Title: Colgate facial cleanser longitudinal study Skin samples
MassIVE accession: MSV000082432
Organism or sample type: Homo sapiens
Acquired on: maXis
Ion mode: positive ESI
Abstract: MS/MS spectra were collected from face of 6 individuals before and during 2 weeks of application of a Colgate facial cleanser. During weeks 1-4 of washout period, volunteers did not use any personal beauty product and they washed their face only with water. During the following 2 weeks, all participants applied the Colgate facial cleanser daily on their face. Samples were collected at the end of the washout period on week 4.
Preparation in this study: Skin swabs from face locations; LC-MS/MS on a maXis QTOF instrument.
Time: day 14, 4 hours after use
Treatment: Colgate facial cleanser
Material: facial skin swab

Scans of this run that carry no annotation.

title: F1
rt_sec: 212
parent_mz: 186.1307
Mz: [163.1164, 181.9508, 124.0883, 117.9804, 124.9554, 163.9623, 166.9792]
height: [100, 25, 22, 18, 16, 8, 4]

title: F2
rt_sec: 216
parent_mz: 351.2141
Mz: [351.2128, 349.2002, 333.1962, 349.1582, 298.2268, 327.1519, 293.2007, 192.1106, 319.1520, 153.0919]
height: [100, 18, 16, 10, 9, 9, 9, 8, 7, 7]

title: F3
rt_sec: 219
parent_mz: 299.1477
Mz: [299.1463, 257.2377, 99.0408, 211.0725, 297.1492, 114.0557, 253.0479, 259.2531, 282.1578, 265.1470]
height: [100, 34, 16, 14, 14, 13, 12, 11, 11, 10]

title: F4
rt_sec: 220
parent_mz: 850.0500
Mz: [808.0012, 850.0461, 808.9899, 655.9794, 431.9539, 243.0876, 236.9716, 321.9243, 149.0240, 543.9537]
height: [100, 24, 10, 7, 7, 6, 6, 5, 5, 5]

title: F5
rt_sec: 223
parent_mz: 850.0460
Mz: [807.9986, 850.0483, 808.9985, 675.9864, 232.9242, 810.0019, 245.9374, 230.9274, 676.9947, 201.0908]
height: [100, 56, 15, 7, 5, 5, 4, 4, 3, 3]

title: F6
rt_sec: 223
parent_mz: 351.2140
Mz: [351.2102, 349.1942, 207.1035, 349.1569, 199.1338, 327.1629, 236.0710, 333.1970, 334.2050, 251.1244]
height: [100, 37, 14, 10, 9, 9, 9, 8, 8, 8]

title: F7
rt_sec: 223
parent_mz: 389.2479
Mz: [389.2516, 95.0836, 135.1186, 371.1430, 312.2268, 354.2392, 189.0887, 225.0406, 196.1336, 373.3881]
height: [100, 11, 10, 10, 10, 9, 9, 9, 8, 8]

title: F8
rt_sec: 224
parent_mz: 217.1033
Mz: [97.1038, 101.0623, 178.9981]
height: [100, 70, 56]

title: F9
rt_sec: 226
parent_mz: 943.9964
Mz: [944.0005, 303.0759, 349.1055, 627.1671, 177.0523, 219.0585, 343.1309, 290.1431, 418.1601, 452.1421]
height: [100, 13, 12, 11, 10, 9, 8, 8, 8, 8]

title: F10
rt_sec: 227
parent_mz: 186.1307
Mz: [163.1168, 127.0948, 186.1286, 181.1252, 181.9492, 155.0559, 124.0889, 169.0873, 145.1047, 105.9401]
height: [100, 59, 41, 35, 27, 24, 21, 21, 20, 15]

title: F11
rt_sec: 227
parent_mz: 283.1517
Mz: [283.1533, 243.2234, 81.0717, 149.1329, 119.0871, 187.1696, 225.2169, 97.1010, 85.1031, 275.1486]
height: [100, 17, 16, 14, 13, 13, 13, 13, 12, 11]

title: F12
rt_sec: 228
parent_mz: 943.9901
Mz: [943.9857, 414.6764, 193.0480, 529.2219, 263.1691, 437.1473, 766.6776, 333.2089, 385.1387, 237.1054]
height: [100, 22, 18, 16, 15, 15, 15, 15, 15, 15]

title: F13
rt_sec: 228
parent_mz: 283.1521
Mz: [283.1506, 251.0866, 188.0776, 220.0736, 111.1139, 121.0977, 123.0430, 85.1007, 247.2423, 225.1973]
height: [100, 33, 28, 26, 23, 19, 19, 16, 16, 14]

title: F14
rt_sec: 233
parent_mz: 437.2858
Mz: [437.2906, 435.2294, 435.2683, 233.0719, 379.1746, 420.2213, 225.1394, 209.0982, 435.2919, 435.1545]
height: [100, 25, 17, 14, 12, 12, 11, 11, 11, 11]

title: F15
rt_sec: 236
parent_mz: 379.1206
Mz: [379.1235, 248.0952, 218.1526, 360.2143, 377.2008, 167.0739, 184.0775, 361.3203, 217.1522, 254.1591]
height: [100, 25, 25, 22, 22, 21, 20, 20, 19, 17]

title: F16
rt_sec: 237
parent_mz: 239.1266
Mz: [163.0756, 164.0780, 179.1040, 111.1163, 95.0844, 220.0631]
height: [100, 35, 33, 24, 24, 13]

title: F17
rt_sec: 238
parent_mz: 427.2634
Mz: [427.2679, 425.2530, 345.2315, 327.1811, 368.2294, 425.2091, 367.1833, 125.0941, 425.2901, 180.0673]
height: [100, 11, 8, 7, 7, 7, 6, 6, 6, 6]

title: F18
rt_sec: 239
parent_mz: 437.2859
Mz: [437.2877, 435.2308, 435.2742, 301.0886, 251.1660, 213.0940, 391.2423, 258.0876, 193.1233, 394.0116]
height: [100, 23, 15, 8, 8, 7, 7, 7, 6, 6]

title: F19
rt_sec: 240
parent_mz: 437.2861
Mz: [435.2723, 437.2845, 209.0832, 431.1038, 319.1499, 217.0829, 337.0940, 165.0892, 411.2078, 357.2136]
height: [100, 67, 25, 20, 18, 16, 16, 16, 16, 15]

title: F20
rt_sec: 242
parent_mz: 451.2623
Mz: [451.2682, 335.1837, 449.2075, 449.2448, 413.2602, 338.2476, 235.1029, 125.0970, 275.1568, 434.2449]
height: [100, 25, 15, 13, 11, 9, 9, 8, 8, 8]

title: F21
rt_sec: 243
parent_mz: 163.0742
Mz: [163.0766, 105.0310]
height: [100, 25]

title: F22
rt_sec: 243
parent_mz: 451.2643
Mz: [451.2655, 393.2251, 449.2573, 167.0697, 309.1696, 209.0849, 335.1864, 223.0967, 214.0910, 315.1558]
height: [100, 45, 25, 22, 21, 21, 19, 18, 18, 18]

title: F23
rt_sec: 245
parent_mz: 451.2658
Mz: [451.2681, 309.1756, 393.2228, 209.0754, 172.1010, 431.2326, 448.2829, 404.3012, 433.2524, 243.1180]
height: [100, 50, 29, 27, 22, 20, 18, 17, 17, 17]

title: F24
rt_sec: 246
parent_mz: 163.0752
Mz: [163.0755, 105.0308, 131.0453]
height: [100, 25, 14]

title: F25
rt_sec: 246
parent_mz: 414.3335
Mz: [414.3366, 261.1113, 395.2398, 142.0792, 353.2454, 356.2042, 263.0905, 275.0805, 283.2124, 97.0633]
height: [100, 25, 16, 16, 15, 15, 15, 15, 15, 14]

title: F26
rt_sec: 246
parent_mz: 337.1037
Mz: [337.1007, 211.0892, 236.1406, 201.1674, 331.2032, 185.1104, 295.1907, 203.0999, 335.1693, 321.1640]
height: [100, 22, 22, 20, 19, 17, 16, 15, 15, 15]

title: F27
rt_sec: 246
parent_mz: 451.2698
Mz: [451.2657, 449.2526, 251.1334, 309.1720, 335.1839, 369.1812, 181.0489, 372.2226, 209.0906, 188.1115]
height: [100, 28, 15, 13, 12, 11, 10, 10, 10, 9]

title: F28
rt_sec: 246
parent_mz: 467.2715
Mz: [467.2675, 449.2659, 465.2560, 246.1623, 309.1374, 464.2515, 161.0650, 211.1097, 195.0964, 448.2505]
height: [100, 26, 26, 18, 14, 14, 12, 12, 12, 12]

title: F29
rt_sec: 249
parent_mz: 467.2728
Mz: [467.2724, 465.2766, 465.2411, 130.0882, 123.0422, 449.2633, 432.2437, 331.1829, 316.6717, 251.1197]
height: [100, 52, 43, 36, 35, 30, 26, 24, 20, 19]

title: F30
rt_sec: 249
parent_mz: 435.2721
Mz: [435.2696, 261.1403, 433.2726, 279.0530, 85.0688, 98.9833, 163.0373, 277.1436, 361.8569, 377.1932]
height: [100, 22, 20, 18, 17, 17, 16, 13, 13, 13]

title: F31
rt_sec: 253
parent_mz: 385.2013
Mz: [385.2032, 367.2506, 177.0976, 167.0700, 350.2442, 293.0774, 207.1003, 245.0669, 282.2392, 365.1961]
height: [100, 13, 11, 10, 9, 8, 7, 7, 6, 6]

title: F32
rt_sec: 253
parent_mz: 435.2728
Mz: [435.2686, 97.1029, 322.2313, 417.2598, 340.2281, 194.9624, 403.2323, 433.2667, 278.1438, 296.1347]
height: [100, 24, 21, 21, 20, 16, 15, 15, 14, 14]

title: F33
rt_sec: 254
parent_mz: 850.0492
Mz: [808.0023, 850.0441, 808.9999, 675.9756, 676.9816, 319.9276, 299.9320, 233.1213, 191.0698, 411.9378]
height: [100, 28, 21, 10, 7, 5, 5, 5, 5, 5]

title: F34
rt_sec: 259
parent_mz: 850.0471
Mz: [808.0026, 850.0480, 809.0046, 675.9767, 563.9705, 135.0824, 419.1463, 810.0065, 319.9338, 236.9656]
height: [100, 47, 14, 10, 8, 6, 6, 5, 5, 5]

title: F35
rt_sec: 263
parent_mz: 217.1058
Mz: [217.1072, 163.1489]
height: [100, 22]

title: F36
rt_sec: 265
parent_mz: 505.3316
Mz: [505.3362, 487.3342, 389.2877, 265.1379, 377.1708, 235.1210, 313.1363, 195.1312, 169.0949, 175.0754]
height: [100, 30, 28, 24, 24, 23, 22, 22, 21, 21]

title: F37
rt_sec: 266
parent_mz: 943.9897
Mz: [943.9982, 228.1646, 161.0611, 941.4446, 286.1612, 191.0679, 399.2559, 433.1877, 437.2144, 315.1569]
height: [100, 20, 17, 16, 16, 14, 14, 14, 12, 12]

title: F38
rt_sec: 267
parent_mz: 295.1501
Mz: [295.1499, 181.1259, 293.1347, 261.1784, 197.1914, 95.0855, 255.2367, 230.0556, 229.9323, 293.2137]
height: [100, 18, 14, 13, 10, 9, 8, 4, 4, 4]

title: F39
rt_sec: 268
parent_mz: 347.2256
Mz: [347.2205, 271.1715, 345.2145, 345.1290, 168.1513, 169.0811, 245.1923, 207.1731, 273.1940, 330.2525]
height: [100, 88, 80, 77, 71, 65, 64, 63, 63, 63]

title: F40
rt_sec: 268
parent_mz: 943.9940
Mz: [943.9937, 433.2522, 437.2364, 459.1526, 654.7230, 356.1121, 928.7603, 561.1956, 708.2172, 237.1487]
height: [100, 16, 15, 15, 15, 14, 14, 14, 14, 13]

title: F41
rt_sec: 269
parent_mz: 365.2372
Mz: [347.2246, 273.1891, 348.2217, 307.1923, 274.1922, 347.1860, 197.1169, 95.0859, 210.1147, 115.0714]
height: [100, 94, 34, 29, 27, 27, 25, 23, 23, 20]

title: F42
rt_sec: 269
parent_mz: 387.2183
Mz: [182.0912, 95.0870, 109.0998, 271.1495, 139.0505, 226.9800, 340.2643, 377.2032, 251.1611, 164.1216]
height: [100, 87, 48, 46, 44, 43, 39, 39, 38, 36]

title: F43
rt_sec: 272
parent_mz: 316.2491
Mz: [316.2533, 149.0598, 299.1660, 161.1037, 299.2311, 300.2856, 174.1249, 93.0669, 85.0271, 280.2115]
height: [100, 31, 17, 13, 12, 11, 11, 9, 8, 6]

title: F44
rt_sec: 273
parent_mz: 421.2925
Mz: [421.2910, 419.2419, 403.2869, 309.1767, 172.1252, 295.2439, 205.1178, 257.1730, 303.2712, 234.1250]
height: [100, 19, 13, 13, 12, 11, 11, 11, 10, 9]

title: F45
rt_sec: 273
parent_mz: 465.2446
Mz: [249.1094, 463.3042, 426.2588, 371.1353, 267.1754, 335.1400, 207.1225, 223.1668, 305.2456, 355.1545]
height: [100, 57, 44, 40, 37, 36, 35, 35, 34, 34]

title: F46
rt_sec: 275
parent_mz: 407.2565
Mz: [407.2513, 233.1899, 405.2613, 345.2055, 155.1076, 156.0076, 389.2295, 160.0326, 126.0578, 261.1452]
height: [100, 16, 13, 11, 11, 11, 11, 10, 10, 10]

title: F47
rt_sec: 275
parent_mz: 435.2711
Mz: [227.1296, 191.1444, 433.2146, 320.2283, 177.0897, 417.2709, 319.1802, 250.0904, 359.2101, 259.1727]
height: [100, 60, 59, 57, 48, 46, 45, 42, 42, 40]

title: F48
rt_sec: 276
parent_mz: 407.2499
Mz: [139.0498, 121.0427, 173.0916, 405.2575, 389.2296, 226.0739, 347.1470, 380.1653, 164.0925, 164.0442]
height: [100, 82, 58, 53, 42, 37, 37, 33, 32, 29]

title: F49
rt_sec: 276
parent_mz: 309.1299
Mz: [309.1319, 275.2049, 224.1096, 147.1180, 155.0659, 307.1479, 186.1299, 268.0929, 307.1944, 109.1028]
height: [100, 14, 11, 10, 9, 9, 9, 9, 8, 8]

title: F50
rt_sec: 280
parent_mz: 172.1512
Mz: [128.1058, 142.1225, 172.1487, 114.0901, 170.1512, 156.1366, 168.1364, 129.1070, 140.1053, 143.1264]
height: [100, 54, 31, 18, 18, 13, 12, 11, 11, 7]

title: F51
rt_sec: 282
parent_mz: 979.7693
Mz: [343.2930, 240.2323, 685.5822, 686.5856, 241.2376, 344.2946, 263.0903, 685.4211, 682.4634, 687.5913]
height: [100, 97, 83, 43, 27, 19, 12, 11, 10, 9]

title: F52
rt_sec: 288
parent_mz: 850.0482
Mz: [807.9991, 850.0520, 809.0005, 675.9904, 245.9385, 563.9651, 543.9672, 175.9918, 635.9769, 254.9794]
height: [100, 33, 17, 8, 5, 5, 5, 4, 4, 4]

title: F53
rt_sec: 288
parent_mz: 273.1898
Mz: [117.0545, 239.1824, 271.2767, 242.2397, 97.1067, 229.1094, 203.1909]
height: [100, 27, 23, 17, 17, 13, 9]

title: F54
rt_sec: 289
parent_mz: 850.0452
Mz: [808.0041, 850.0450, 809.0092, 675.9875, 359.9536, 543.9572, 563.9764, 320.9221, 299.9252, 411.9365]
height: [100, 28, 15, 9, 5, 5, 4, 4, 4, 3]

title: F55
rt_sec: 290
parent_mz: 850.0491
Mz: [808.0046, 850.0447, 675.9750, 809.0107, 451.9502, 248.9154, 563.9667, 319.9335, 583.9678, 339.9424]
height: [100, 48, 14, 14, 13, 11, 10, 7, 7, 6]

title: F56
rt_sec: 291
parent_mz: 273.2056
Mz: [117.0551, 271.2752, 109.1041, 273.2031, 158.1108, 241.2316, 256.2614, 179.1061, 128.9364]
height: [100, 55, 27, 24, 24, 19, 12, 11, 5]

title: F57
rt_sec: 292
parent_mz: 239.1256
Mz: [123.0773]
height: [100]

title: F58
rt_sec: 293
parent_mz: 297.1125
Mz: [297.1147, 257.2430, 277.2232, 279.2372, 139.1085, 121.0997, 135.1142, 239.2321, 81.0738, 197.1312]
height: [100, 36, 30, 27, 25, 24, 22, 22, 21, 20]

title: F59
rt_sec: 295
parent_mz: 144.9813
Mz: [144.9836, 121.9674, 103.9531]
height: [100, 69, 13]

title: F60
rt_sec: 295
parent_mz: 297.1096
Mz: [297.1113, 149.0955, 122.0756, 208.1372, 261.2283, 127.1095, 141.0911, 117.0515, 295.2239, 135.1160]
height: [100, 47, 21, 19, 19, 19, 19, 18, 17, 15]

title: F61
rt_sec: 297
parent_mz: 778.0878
Mz: [693.9867, 694.9921, 778.0814, 736.0307, 482.0005, 567.2131, 147.0778, 521.9553, 303.1759, 243.0464]
height: [100, 25, 25, 25, 21, 20, 19, 17, 16, 13]

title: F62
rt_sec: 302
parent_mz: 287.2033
Mz: [285.2873, 201.0536, 270.2505, 117.0547, 240.2330, 173.0596, 226.1866, 171.0408, 241.2348, 215.1989]
height: [100, 69, 34, 30, 30, 28, 28, 27, 25, 20]

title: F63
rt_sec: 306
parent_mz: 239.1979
Mz: [239.1966, 97.1063, 213.1484, 85.1011, 223.2031, 183.0287, 203.1742, 237.1793, 95.0803, 151.1103]
height: [100, 25, 20, 19, 15, 14, 13, 12, 10, 9]

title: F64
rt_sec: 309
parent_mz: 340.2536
Mz: [107.0687, 299.1635, 300.1705, 187.1421, 201.1447, 123.1188, 149.0933, 323.2556, 86.1012, 221.1223]
height: [100, 84, 57, 30, 26, 25, 20, 20, 20, 19]

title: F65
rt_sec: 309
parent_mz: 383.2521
Mz: [381.2650, 97.1018, 293.1353, 367.2638, 329.2556, 335.1770, 353.1815, 354.1834, 140.1157, 345.2073]
height: [100, 54, 35, 35, 34, 27, 26, 24, 21, 21]

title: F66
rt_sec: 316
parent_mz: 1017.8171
Mz: [268.2632, 371.3262, 741.6495, 269.2672, 742.6442, 372.3307, 743.6427]
height: [100, 42, 35, 13, 12, 9, 3]

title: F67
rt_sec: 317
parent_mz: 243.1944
Mz: [243.1978, 189.1573, 127.0759, 202.2179, 225.1901, 207.1742, 127.1091, 95.0833, 226.2104, 179.1720]
height: [100, 28, 22, 20, 19, 15, 14, 13, 7, 5]

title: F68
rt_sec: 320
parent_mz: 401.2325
Mz: [261.2422, 341.1980, 107.0714, 342.2019, 343.1638, 267.1550, 151.0933, 187.0256, 353.1427, 262.2461]
height: [100, 56, 54, 10, 10, 10, 9, 9, 9, 8]

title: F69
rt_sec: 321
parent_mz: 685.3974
Mz: [283.2288, 363.1794, 364.1925, 284.2291, 265.1692, 529.3541, 179.0906, 321.1892, 107.0707, 131.1740]
height: [100, 82, 18, 12, 10, 9, 9, 8, 8, 8]

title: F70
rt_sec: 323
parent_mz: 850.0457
Mz: [808.0002, 850.0472, 809.0034, 675.9835, 299.9258, 299.1625, 543.9611, 655.9737, 583.9703, 563.9620]
height: [100, 43, 21, 12, 6, 6, 6, 6, 4, 4]

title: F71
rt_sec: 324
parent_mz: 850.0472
Mz: [808.0016, 850.0432, 809.0123, 675.9772, 299.1635, 543.9592, 563.9803, 655.9830, 328.9643, 266.9311]
height: [100, 32, 14, 13, 5, 5, 4, 4, 3, 3]

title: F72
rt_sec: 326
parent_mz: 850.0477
Mz: [808.0017, 850.0485, 809.0053, 675.9868, 655.9715, 809.9973, 563.9734, 431.9489, 543.9709]
height: [100, 42, 14, 9, 7, 5, 5, 4, 3]

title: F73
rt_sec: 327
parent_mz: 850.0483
Mz: [808.0042, 850.0533, 809.0104, 675.9755, 407.2058, 327.2490, 563.9562, 299.9261, 543.9631, 408.2094]
height: [100, 37, 19, 11, 11, 10, 7, 6, 6, 5]

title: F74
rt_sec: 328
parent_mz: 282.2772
Mz: [282.2761, 122.1041, 127.0804, 123.1186, 265.2471, 133.0652, 105.0677, 137.1320, 251.1965, 169.1171]
height: [100, 24, 22, 19, 19, 19, 17, 16, 16, 14]

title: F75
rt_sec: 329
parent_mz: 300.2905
Mz: [300.2932, 282.2777, 281.2454, 117.0553, 118.0590, 239.2445, 268.2545, 209.1914, 283.2305, 197.1889]
height: [100, 72, 39, 37, 23, 22, 21, 20, 19, 17]

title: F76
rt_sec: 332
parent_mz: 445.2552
Mz: [305.2689, 306.2714, 89.0533, 151.0985, 351.1431, 133.0876, 367.1911, 353.1465, 217.1964, 297.2165]
height: [100, 33, 16, 15, 11, 8, 8, 8, 7, 7]

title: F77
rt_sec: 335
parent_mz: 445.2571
Mz: [305.2656, 349.2944, 306.2693, 195.1194, 350.2978, 366.3174, 151.0966, 149.1310, 365.2914, 135.1185]
height: [100, 55, 33, 25, 23, 21, 12, 9, 7, 7]

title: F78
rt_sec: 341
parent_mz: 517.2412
Mz: [517.2406, 437.3451, 438.3469, 133.0843, 283.1745, 177.1134, 243.2306, 287.2530, 89.0606, 397.2811]
height: [100, 65, 21, 17, 10, 9, 8, 4, 4, 4]

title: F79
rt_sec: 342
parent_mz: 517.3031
Mz: [437.3466, 438.3503, 283.1753, 133.0860, 177.1129, 243.2293, 455.3606, 287.2551]
height: [100, 29, 13, 11, 10, 6, 4, 3]

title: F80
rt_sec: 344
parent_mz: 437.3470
Mz: [437.3517, 283.1740, 89.0605, 435.2825, 287.2544, 177.1128, 133.0847, 239.1524, 175.0786, 221.1385]
height: [100, 53, 39, 27, 21, 20, 15, 15, 14, 13]

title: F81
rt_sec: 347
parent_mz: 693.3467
Mz: [613.4513, 693.3459, 614.4565, 573.3881, 177.1138, 133.0849, 221.1364, 243.2309, 287.2602, 89.0599]
height: [100, 87, 33, 14, 12, 12, 12, 11, 9, 9]

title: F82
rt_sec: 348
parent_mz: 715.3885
Mz: [635.4349, 636.4283, 637.4329, 443.2066, 421.3551, 636.4844, 243.2285, 240.1794, 341.2747, 378.1377]
height: [100, 37, 13, 10, 8, 5, 5, 5, 4, 4]

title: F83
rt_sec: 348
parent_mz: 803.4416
Mz: [723.4891, 724.5012, 725.4991, 443.1980, 719.5404, 407.3498, 659.4905, 189.0833, 341.2538, 211.1371]
height: [100, 39, 11, 8, 7, 5, 5, 5, 5, 4]

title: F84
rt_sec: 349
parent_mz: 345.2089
Mz: [255.2366, 256.2377, 327.2533, 240.2227, 329.2630, 140.1132, 165.1541, 310.3033, 106.0454, 235.2046]
height: [100, 41, 35, 21, 19, 18, 17, 16, 16, 16]

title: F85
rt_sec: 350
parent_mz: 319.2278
Mz: [287.2042, 95.0894, 93.0723, 288.2124, 273.1855, 135.1212, 260.2241, 271.2057, 171.1125, 259.2165]
height: [100, 10, 8, 8, 6, 6, 5, 5, 5, 5]

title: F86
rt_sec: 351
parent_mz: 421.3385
Mz: [421.3356, 363.3366, 156.0748, 364.3372, 262.2188, 296.3041, 283.1339, 342.2758, 403.2426, 318.2756]
height: [100, 25, 15, 14, 10, 10, 9, 7, 7, 7]

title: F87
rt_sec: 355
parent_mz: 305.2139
Mz: [207.1106, 165.0570, 111.1176, 125.1310, 135.0857, 241.1539, 209.1074, 173.1348, 153.1674, 97.0993]
height: [100, 94, 87, 70, 69, 63, 62, 59, 57, 54]

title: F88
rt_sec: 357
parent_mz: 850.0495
Mz: [808.0043, 850.0504, 809.0111, 675.9850, 543.9608, 655.9728, 563.9694, 695.9936, 348.9694, 810.0195]
height: [100, 27, 18, 10, 8, 7, 4, 4, 4, 4]

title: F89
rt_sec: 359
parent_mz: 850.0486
Mz: [808.0038, 850.0505, 809.0026, 675.9831, 563.9659, 248.9238, 245.9336]
height: [100, 39, 20, 16, 4, 4, 4]

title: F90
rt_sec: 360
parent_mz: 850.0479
Mz: [808.0036, 850.0550, 809.0082, 675.9827, 543.9697, 431.9531, 471.9630, 523.9541, 245.9386]
height: [100, 38, 16, 11, 8, 5, 5, 4, 3]

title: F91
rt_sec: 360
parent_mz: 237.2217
Mz: [237.2238, 219.2109, 95.0830, 220.2121, 177.1597, 136.1159, 151.1457]
height: [100, 34, 20, 18, 11, 9, 7]

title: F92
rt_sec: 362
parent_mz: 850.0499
Mz: [807.9988, 850.0447, 808.9958, 675.9735, 563.9579, 319.9283, 471.9680, 451.9513, 299.9221, 431.9465]
height: [100, 33, 14, 10, 6, 5, 5, 4, 4, 4]

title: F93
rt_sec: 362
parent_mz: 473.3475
Mz: [473.3513, 380.1797, 301.2094, 359.1864, 419.3490, 249.2248, 207.1748, 362.1710, 107.0878, 189.0178]
height: [100, 19, 16, 14, 13, 13, 13, 12, 11, 11]

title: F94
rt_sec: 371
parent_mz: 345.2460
Mz: [299.2024, 345.2449, 163.0770, 267.2300, 300.2053, 105.0350, 323.2269, 305.2137, 240.2280, 95.0850]
height: [100, 56, 54, 23, 20, 17, 16, 13, 10, 10]

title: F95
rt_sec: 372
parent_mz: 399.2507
Mz: [296.2920, 399.2462, 299.1605, 199.0683, 397.2936, 297.2968, 90.0630, 379.2837, 239.2304, 85.0265]
height: [100, 67, 64, 19, 18, 17, 11, 11, 10, 9]

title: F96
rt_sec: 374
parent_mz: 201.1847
Mz: [201.1838, 164.9980]
height: [100, 8]

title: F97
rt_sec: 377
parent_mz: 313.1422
Mz: [91.0537, 149.0214, 205.0878, 205.1972, 241.2126, 109.1004, 92.0559, 297.2414, 268.2752, 86.0961]
height: [100, 43, 30, 29, 23, 23, 20, 17, 17, 15]

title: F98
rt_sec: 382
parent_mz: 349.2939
Mz: [349.2948, 195.1245, 133.0862, 177.1298, 101.0967, 121.0876, 197.1299, 125.0620, 125.1345, 258.1857]
height: [100, 37, 23, 19, 17, 14, 12, 11, 10, 10]

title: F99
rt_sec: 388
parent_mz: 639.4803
Mz: [337.2348, 325.2348, 338.2385, 326.2376, 323.2545]
height: [100, 35, 19, 6, 5]

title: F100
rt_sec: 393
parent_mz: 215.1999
Mz: [215.1979, 95.0876, 81.0713, 101.0584, 129.0898, 197.1156, 105.0723, 179.1750, 195.1721, 119.0681]
height: [100, 10, 7, 5, 5, 5, 4, 4, 4, 4]

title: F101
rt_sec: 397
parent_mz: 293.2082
Mz: [293.2113, 275.2347, 277.2129, 165.0878, 107.0496, 113.0585, 213.1640, 233.1855, 151.0982, 249.1837]
height: [100, 16, 16, 13, 10, 8, 8, 7, 6, 6]

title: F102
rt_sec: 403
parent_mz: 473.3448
Mz: [391.3430, 195.1240, 473.3466, 392.3440, 471.2339, 133.0869, 393.3495, 89.0606, 177.1135]
height: [100, 43, 38, 35, 26, 8, 4, 4, 3]

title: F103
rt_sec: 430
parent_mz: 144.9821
Mz: [121.9648, 144.9807, 131.9593, 103.9539, 122.9682]
height: [100, 73, 19, 13, 7]

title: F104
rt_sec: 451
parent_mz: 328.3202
Mz: [263.2411, 296.3004, 95.0845, 280.2303, 251.2342, 310.2766, 161.1301, 233.2248, 251.2592, 127.1097]
height: [100, 77, 38, 37, 35, 22, 22, 21, 21, 21]

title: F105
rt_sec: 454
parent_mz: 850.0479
Mz: [807.9979, 850.0500, 809.0122, 675.9790, 543.9544, 655.9827, 563.9670, 471.9529, 297.9396, 465.3169]
height: [100, 28, 15, 13, 10, 6, 5, 5, 5, 4]

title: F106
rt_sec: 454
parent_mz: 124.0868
Mz: [124.0885, 116.9746]
height: [100, 26]

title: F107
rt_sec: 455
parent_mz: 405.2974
Mz: [405.2947, 166.0876, 285.2212, 179.0639, 286.2280, 330.2436, 167.0923, 121.0831, 359.2881, 120.0797]
height: [100, 10, 3, 2, 2, 2, 2, 2, 2, 2]

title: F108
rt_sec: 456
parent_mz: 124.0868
Mz: [124.0861, 123.9631, 123.0924, 124.1173]
height: [100, 21, 11, 4]

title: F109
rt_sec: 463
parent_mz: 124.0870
Mz: [124.0868, 105.9543]
height: [100, 10]

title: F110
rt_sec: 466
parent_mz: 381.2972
Mz: [381.2945, 189.0051, 379.2784, 174.9916, 357.1900, 109.0648, 339.1717, 115.8916, 97.0647, 195.1022]
height: [100, 2, 2, 1, 1, 1, 1, 1, 1, 1]

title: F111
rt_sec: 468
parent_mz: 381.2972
Mz: [381.2978, 358.1985, 357.1786, 379.2811, 365.2948, 279.1569, 169.1202, 227.0593, 338.3333, 175.9703]
height: [100, 5, 5, 4, 3, 3, 3, 3, 3, 3]

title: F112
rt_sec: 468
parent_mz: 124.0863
Mz: [124.0863, 95.0853]
height: [100, 3]

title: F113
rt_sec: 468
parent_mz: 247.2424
Mz: [124.0860, 93.0736, 189.1214, 135.1155, 125.0890, 165.1125, 137.1327, 189.1756]
height: [100, 21, 10, 8, 7, 7, 7, 5]

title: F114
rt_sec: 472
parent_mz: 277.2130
Mz: [277.2098, 259.2409, 230.1238, 171.1147, 259.1728, 125.1328, 218.1124, 275.1628]
height: [100, 12, 10, 9, 9, 9, 4, 3]

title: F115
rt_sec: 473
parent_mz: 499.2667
Mz: [499.2723, 497.3577, 381.2760, 381.3011, 480.4357, 497.4150, 201.1101, 140.0677, 242.2169, 355.2634]
height: [100, 50, 24, 20, 17, 16, 11, 11, 11, 10]

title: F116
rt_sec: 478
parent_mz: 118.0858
Mz: [118.0860, 98.9515]
height: [100, 24]

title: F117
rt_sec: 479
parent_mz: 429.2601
Mz: [429.2663, 415.2389, 305.2567, 427.3232, 249.2146, 386.2250, 427.3554, 413.3100, 231.1636, 96.0925]
height: [100, 10, 9, 8, 8, 8, 8, 8, 8, 8]

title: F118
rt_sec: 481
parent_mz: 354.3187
Mz: [313.2837, 307.2654, 331.3116, 354.3185, 99.0777, 237.2157, 289.2556, 225.0867, 265.1126, 113.0745]
height: [100, 92, 83, 76, 68, 66, 63, 58, 52, 48]
